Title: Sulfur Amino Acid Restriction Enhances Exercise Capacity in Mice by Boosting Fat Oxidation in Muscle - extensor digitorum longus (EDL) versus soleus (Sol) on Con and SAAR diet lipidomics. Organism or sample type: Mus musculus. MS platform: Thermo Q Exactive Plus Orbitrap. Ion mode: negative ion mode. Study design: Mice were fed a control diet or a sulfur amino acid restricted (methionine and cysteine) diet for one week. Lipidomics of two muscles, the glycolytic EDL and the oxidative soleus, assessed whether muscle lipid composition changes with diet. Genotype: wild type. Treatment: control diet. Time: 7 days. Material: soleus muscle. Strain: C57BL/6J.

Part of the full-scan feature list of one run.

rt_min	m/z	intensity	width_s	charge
9.66	623.490	1.0e5	42	-
9.66	567.333	9.8e4	7	-
9.68	741.531	6.5e5	8	1
9.68	457.317	3.7e5	8	-
9.68	465.395	3.6e5	17	-
9.68	971.614	3.6e5	7	1
9.68	596.393	3.6e5	11	1
9.68	965.596	2.3e5	7	-
9.68	719.512	1.5e5	7	-
9.68	347.259	1.2e5	11	-
9.71	451.252	9.1e5	8	1
9.71	542.197	6.8e5	10	1
9.71	481.426	6.4e5	11	1
9.71	465.304	6.0e5	11	1
9.71	985.630	5.3e5	7	1
9.71	979.614	4.6e5	6	1
9.71	487.181	3.5e5	20	-
9.71	449.192	3.3e5	10	1
9.71	453.212	2.9e5	10	-
9.71	511.437	2.8e5	14	-
9.71	469.353	2.5e5	11	-
9.71	391.230	2.4e5	7	-
9.71	498.140	2.2e5	7	-
9.71	765.641	2.1e5	7	1
9.71	793.635	2.0e5	7	1
9.71	689.406	2.0e5	8	-
9.71	707.383	2.0e5	6	-
9.71	427.307	1.9e5	22	-
9.71	748.584	1.9e5	11	-
9.71	678.981	1.8e5	84	-
9.71	810.492	1.6e5	60	-
9.71	665.397	1.6e5	6	-
9.71	491.098	1.5e5	6	-
9.71	423.221	1.4e5	8	-
9.71	472.156	1.4e5	6	-
9.71	557.349	1.2e5	7	-
9.71	312.687	1.2e5	7	-
9.71	359.259	1.2e5	14	-
9.71	345.243	1.0e5	7	-
9.73	611.469	5.9e5	7	1
